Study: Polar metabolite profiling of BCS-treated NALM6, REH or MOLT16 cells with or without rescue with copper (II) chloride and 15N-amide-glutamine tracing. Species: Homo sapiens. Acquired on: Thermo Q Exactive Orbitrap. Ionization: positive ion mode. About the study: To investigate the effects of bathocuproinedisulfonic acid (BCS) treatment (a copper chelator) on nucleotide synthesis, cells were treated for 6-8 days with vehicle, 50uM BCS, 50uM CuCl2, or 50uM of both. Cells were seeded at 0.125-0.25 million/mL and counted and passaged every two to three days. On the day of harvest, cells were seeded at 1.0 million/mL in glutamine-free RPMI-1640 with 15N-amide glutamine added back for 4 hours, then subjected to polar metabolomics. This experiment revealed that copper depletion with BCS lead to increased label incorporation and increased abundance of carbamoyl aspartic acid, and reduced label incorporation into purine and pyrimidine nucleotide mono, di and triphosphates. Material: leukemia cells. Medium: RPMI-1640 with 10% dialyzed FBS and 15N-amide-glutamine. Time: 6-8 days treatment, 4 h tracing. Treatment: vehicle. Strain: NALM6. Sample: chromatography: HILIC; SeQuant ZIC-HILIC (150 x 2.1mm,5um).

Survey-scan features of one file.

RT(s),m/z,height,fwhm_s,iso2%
519,206.066,6.4e5,9,-
519,184.024,5.4e5,9,-
519,85.076,5.1e5,9,-
519,162.040,4.9e5,71,-
519,393.049,4.5e5,12,-
519,347.057,4.3e5,12,-
519,275.075,4.2e5,34,-
519,129.018,3.9e5,9,-
519,266.086,3.7e5,27,-
519,157.013,3.7e5,9,-
519,144.029,3.1e5,25,-
519,175.072,2.6e5,10,-
519,342.101,2.3e5,10,-
519,206.102,2.1e5,30,-
519,79.229,2.0e5,7,-
519,306.080,1.9e5,37,-
519,419.004,1.9e5,10,-
519,301.052,1.8e5,24,-
519,139.003,1.7e5,10,-
519,207.061,1.6e5,19,-
519,79.007,1.6e5,9,-
519,233.026,1.6e5,10,-
519,382.077,1.4e5,10,-
519,200.056,1.3e5,62,-
519,111.008,1.1e5,21,-
519,286.053,1.1e5,19,-
519,363.071,1.0e5,9,-
519,186.040,9.9e4,19,-
519,143.034,9.8e4,22,-
519,182.045,9.5e4,25,-
519,130.086,9.2e4,38,-
519,222.061,9.2e4,24,-
519,201.040,9.2e4,13,-
519,433.093,9.1e4,13,-
519,180.051,9.1e4,9,-
519,139.039,8.3e4,13,-
519,245.193,7.6e4,82,-
520,499.056,6.8e5,9,-
520,133.074,6.0e5,6,-
520,501.053,4.4e5,10,-
520,442.058,2.8e5,10,-
520,128.034,2.6e5,32,-
520,268.102,2.4e5,21,-
520,552.061,1.8e5,9,-
520,660.061,1.6e5,6,-
520,104.106,1.6e5,7,-
520,79.451,1.4e5,10,-
520,145.050,9.5e4,29,-
520,79.673,8.9e4,6,-
520,338.340,8.7e4,35,-
522,444.055,7.0e5,10,-
522,177.044,6.8e5,13,-
522,448.049,6.4e5,9,-
522,285.046,5.3e5,13,-
522,497.059,5.0e5,12,-
522,366.131,4.2e5,10,-
522,721.051,3.6e5,10,-
522,287.043,3.3e5,10,-
522,174.998,3.3e5,10,-
522,283.048,3.0e5,12,-
522,332.094,2.7e5,12,-
522,450.047,2.4e5,13,-
522,503.050,2.1e5,12,-
522,315.067,2.1e5,13,-
522,389.054,1.9e5,10,-
522,236.998,1.9e5,13,-
522,349.123,1.7e5,10,-
522,332.145,1.6e5,10,-
522,344.039,1.5e5,15,-
522,495.062,1.2e5,9,-
522,173.092,1.2e5,10,-
522,124.039,1.0e5,144,-
522,155.034,9.9e4,12,-
522,123.100,9.5e4,127,-
522,196.061,9.1e4,96,-
523,179.041,6.8e5,13,-
523,107.065,6.6e5,10,-
523,707.071,5.2e5,12,-
523,78.067,5.0e5,12,-
523,391.052,4.4e5,12,-
523,141.999,4.3e5,19,-
523,98.984,3.9e5,6,-
523,197.056,3.7e5,12,-
523,375.197,3.4e5,12,-
523,310.112,3.3e5,12,-
523,458.122,3.1e5,10,-
523,204.044,3.0e5,19,-
523,395.045,2.6e5,10,-
523,181.038,2.3e5,10,-
523,170.045,1.9e5,10,-
523,124.073,1.7e5,12,-
523,213.048,1.6e5,29,-
523,607.059,1.4e5,9,-
523,138.066,1.4e5,89,-
523,310.124,1.2e5,22,-
523,294.089,9.3e4,22,-
523,126.066,9.2e4,12,-
523,78.785,8.0e4,7,-
525,111.092,3.2e5,10,-
525,97.076,2.9e5,7,-
525,136.039,2.7e5,72,-
525,113.035,2.1e5,10,-
525,146.165,1.6e5,7,-
525,158.165,9.3e4,61,-
526,114.066,6.1e5,10,-
526,499.216,3.3e5,6,-
526,173.201,3.0e5,15,-
526,72.055,2.7e5,7,-
526,189.196,2.6e5,29,-
526,322.123,2.5e5,9,-
526,262.102,2.2e5,6,-
526,389.178,2.1e5,7,-
526,371.040,2.0e5,28,-
526,120.045,1.8e5,148,-
526,139.123,1.6e5,13,-
526,86.095,1.4e5,15,-
526,119.090,1.4e5,10,-
526,87.079,1.3e5,13,-
526,102.091,1.2e5,233,-
526,115.123,1.0e5,21,-
526,70.065,9.4e4,10,-
526,205.086,9.2e4,25,-
528,130.063,6.8e5,9,-
528,515.213,5.7e5,10,-
528,86.096,4.8e5,15,-
528,361.086,4.4e5,9,-
528,135.096,4.4e5,13,-
528,283.108,3.8e5,9,-
528,71.073,3.1e5,15,-
528,255.058,2.9e5,15,-
528,221.018,2.3e5,16,-
528,166.062,2.0e5,13,-
528,294.108,2.0e5,10,-
528,159.077,1.9e5,18,-
528,358.071,1.7e5,10,-
528,90.091,1.5e5,10,-
528,123.989,1.4e5,18,-
528,190.130,1.3e5,10,-
528,204.064,1.1e5,10,-
528,176.092,1.1e5,10,-
528,228.232,1.0e5,41,-
528,680.473,9.2e4,12,-
529,251.123,2.1e5,15,-
529,393.289,1.4e5,81,-
529,71.072,1.2e5,19,-
531,74.060,5.1e5,6,-
531,393.101,2.1e5,16,-
531,676.057,1.8e5,16,-
531,494.101,1.7e5,9,-
531,199.060,1.3e5,21,-
531,237.163,1.0e5,24,-
532,132.081,6.6e5,15,-
532,296.064,4.8e5,13,-
532,612.167,2.8e5,12,-
532,314.107,2.3e5,27,-
532,258.222,1.4e5,13,-
532,199.144,1.1e5,417,-
534,432.142,6.5e5,12,-
534,129.066,3.7e5,18,-
534,296.096,3.2e5,55,-
534,358.114,2.2e5,6,-
534,454.123,2.1e5,13,-
534,363.069,2.1e5,9,-
534,444.378,1.7e5,13,-
534,297.056,1.6e5,10,-
534,461.357,1.6e5,18,-
534,280.113,1.4e5,7,-
534,240.099,1.3e5,15,-
534,760.577,1.1e5,13,-
534,270.102,1.0e5,22,-
534,131.082,8.3e4,16,-
534,151.087,6.8e4,12,-
534,144.138,5.7e4,15,-
535,405.207,2.4e5,15,-
535,293.010,1.9e5,15,-
535,264.070,1.4e5,10,-
535,386.128,9.9e4,10,-
535,288.194,7.3e4,12,-
535,222.097,6.8e4,13,-
536,84.044,2.1e5,10,-
536,189.087,7.8e4,12,-
536,216.086,7.3e4,6,-
536,209.044,6.9e4,13,-
536,396.111,5.6e4,15,-
538,293.085,6.0e5,32,-
538,211.019,2.9e5,15,-
538,123.040,2.8e5,22,-
538,164.067,2.2e5,27,-
538,408.112,2.2e5,16,-
538,103.087,1.8e5,10,-
538,288.054,1.3e5,16,-
538,91.052,1.2e5,10,-
538,297.091,9.8e4,7,-
538,76.039,8.2e4,12,-
538,170.118,8.2e4,16,-
538,257.076,7.4e4,15,-
538,234.061,6.3e4,7,-
538,193.159,5.9e4,13,-
538,145.134,5.7e4,9,-
539,232.042,6.0e5,12,-
539,323.093,5.8e5,13,-
539,98.071,5.1e5,7,-
539,419.081,3.1e5,15,-
539,345.055,2.7e5,13,-
539,214.032,2.7e5,10,-
539,146.045,2.6e5,18,-
539,459.074,1.9e5,10,-
539,315.067,1.7e5,15,-
539,200.184,1.5e5,315,-
539,337.090,1.5e5,21,-
539,390.058,1.5e5,19,-
539,345.075,1.2e5,9,-
539,290.086,1.2e5,10,-
539,367.036,1.1e5,12,-
539,119.045,1.1e5,12,-
539,118.065,1.0e5,27,-
539,370.050,1.0e5,9,-
539,129.103,1.0e5,29,-
539,146.165,9.9e4,18,-
539,380.080,8.3e4,12,-
539,395.014,8.1e4,9,-
539,430.107,7.8e4,10,-
539,208.082,7.1e4,9,-
541,248.034,4.6e5,10,-
541,228.111,4.3e5,9,-
541,339.106,3.3e5,9,-
541,268.102,3.2e5,12,-
541,247.092,2.2e5,10,-
541,192.040,2.1e5,10,-
541,391.097,1.2e5,12,-
541,372.044,1.1e5,9,-
541,223.092,1.1e5,12,-
541,237.107,1.0e5,12,-
541,502.137,8.3e4,9,-
541,416.000,7.0e4,15,-
541,316.063,6.4e4,7,-
541,272.075,5.9e4,6,-
541,153.066,5.5e4,9,-
542,234.076,5.6e4,9,-
542,205.191,5.4e4,9,-
544,332.077,7.1e4,10,-
544,256.263,6.5e4,9,-
545,686.092,5.5e5,9,18
545,73.901,7.7e4,7,-
547,136.062,6.6e5,18,-
547,73.790,4.0e5,10,-
547,437.091,3.0e5,15,-
547,317.122,2.7e5,7,-
547,169.986,2.6e5,7,-
547,152.045,1.9e5,10,-
547,73.789,1.2e5,13,-
547,130.089,1.1e5,18,-
547,288.070,7.8e4,12,-
547,214.180,6.2e4,12,-
548,789.124,3.5e5,12,-
548,130.043,3.4e5,15,-
548,295.138,2.5e5,10,-
548,420.084,8.9e4,12,-
548,128.082,7.1e4,15,-
550,332.560,2.1e5,10,-
550,914.141,2.0e5,10,-
550,150.128,1.3e5,22,-
550,304.160,9.6e4,7,-
550,93.021,9.3e4,18,-
550,103.052,8.5e4,19,-
551,73.076,5.3e5,6,-
551,131.041,3.0e5,9,-
551,140.082,2.6e5,9,-
551,85.076,2.5e5,7,-
551,113.071,2.5e5,9,-
551,398.031,2.3e5,9,-
551,247.092,2.2e5,23,-
551,137.082,1.9e5,16,-
551,80.049,1.8e5,13,-
551,110.071,1.8e5,7,-
551,235.633,1.8e5,12,-
551,143.049,1.7e5,13,-
551,127.087,1.6e5,16,-
553,98.071,6.5e5,6,-
553,167.049,5.2e5,10,-
553,508.123,2.8e5,10,-
553,108.011,2.1e5,12,-
553,266.086,1.9e5,28,-
553,75.031,1.9e5,15,-
553,501.066,1.6e5,9,-
553,523.049,1.6e5,9,-
553,243.097,1.5e5,19,-
553,136.087,1.2e5,18,-
553,128.107,1.1e5,29,-
553,91.054,6.0e4,22,-
554,209.077,4.6e5,35,-
554,249.107,4.5e5,31,-
554,85.041,3.9e5,10,-
554,219.061,3.8e5,12,-
554,201.051,3.7e5,9,-
554,85.052,2.7e5,9,-
554,222.061,1.7e5,23,-
554,500.054,1.2e5,16,-
554,155.010,1.1e5,25,-
554,166.098,1.0e5,10,-
554,75.055,8.0e4,18,-
554,113.036,6.7e4,16,-
556,486.071,4.1e5,13,-
556,232.081,3.0e5,21,-
556,183.040,1.7e5,9,-
556,236.076,1.7e5,23,-
556,475.113,1.2e5,9,-
556,344.096,8.5e4,19,-
557,74.060,2.9e5,35,-
557,85.041,2.6e5,6,-
557,85.028,2.4e5,23,-
557,148.026,2.1e5,9,-
559,368.080,2.9e5,18,-
560,271.984,1.6e5,19,-
560,200.184,1.2e5,18,-
560,301.112,1.2e5,12,-
560,244.165,1.1e5,16,-
560,508.054,9.4e4,15,-
560,230.065,9.2e4,10,-
560,373.036,9.0e4,10,-
560,95.060,7.9e4,15,-
560,292.101,7.8e4,15,-
560,362.107,7.4e4,29,-
561,313.010,4.1e5,21,-
561,284.028,1.1e5,15,-
561,377.027,9.5e4,19,-
563,360.148,2.4e5,13,-
563,391.017,1.6e5,21,-
563,127.050,9.2e4,15,-
564,88.039,6.1e5,9,-
564,74.024,5.0e5,10,-
564,365.103,3.4e5,13,-
564,237.006,3.3e5,12,-
564,255.016,2.7e5,15,-
564,227.066,2.1e5,10,-
564,159.029,2.1e5,19,-
564,113.023,2.0e5,18,-
564,435.019,1.9e5,7,-
564,218.066,1.6e5,12,-
564,111.008,1.6e5,13,-
564,253.104,1.4e5,18,-
564,398.015,1.4e5,10,-
564,456.060,1.3e5,9,-
564,70.029,1.2e5,9,-
564,376.041,1.2e5,15,-
564,430.062,1.1e5,7,-
564,393.081,1.0e5,15,-
564,238.092,9.0e4,10,-
564,365.081,8.5e4,9,-
564,164.085,8.1e4,13,-
564,663.451,7.8e4,12,-
564,312.002,7.2e4,10,-
566,377.086,6.1e5,16,-
566,210.061,6.0e5,16,-
566,276.997,4.4e5,12,-
566,492.114,3.2e5,10,-
566,666.131,2.6e5,13,-
566,214.032,1.6e5,10,-
566,318.080,1.5e5,9,-
566,693.131,1.5e5,10,-
566,460.203,1.2e5,9,-
566,291.081,1.1e5,9,-
566,217.082,9.4e4,9,-
566,139.050,8.3e4,18,-
566,377.165,8.3e4,13,-
566,399.032,7.5e4,9,-
566,317.077,6.9e4,10,-
567,399.011,5.4e5,13,-
567,166.071,5.0e5,15,-
567,276.070,4.8e5,15,-
567,86.060,4.4e5,12,-
567,394.076,3.8e5,19,-
567,257.076,3.7e5,10,-
567,160.061,3.1e5,16,-
567,190.071,2.8e5,9,-
567,293.097,2.6e5,15,-
567,215.066,2.5e5,15,-
567,144.982,2.4e5,35,-
567,322.075,2.3e5,13,-
567,329.060,2.2e5,10,-
567,264.070,2.0e5,12,-
567,416.065,2.0e5,21,-
567,329.046,1.7e5,6,-
567,320.059,1.7e5,9,-
567,337.093,1.7e5,7,-
567,281.061,1.6e5,28,-
567,197.056,1.6e5,10,-
567,321.091,1.6e5,10,-
567,339.101,1.5e5,10,-
567,270.053,1.5e5,28,-
567,248.076,1.4e5,15,-
567,308.096,1.4e5,16,-
567,255.058,1.3e5,7,-
567,155.045,1.2e5,10,-
567,239.066,1.1e5,7,-
567,274.091,1.1e5,13,-
567,175.043,1.1e5,35,-
567,323.143,9.0e4,7,-
567,307.065,7.1e4,9,-
567,312.091,7.0e4,7,-
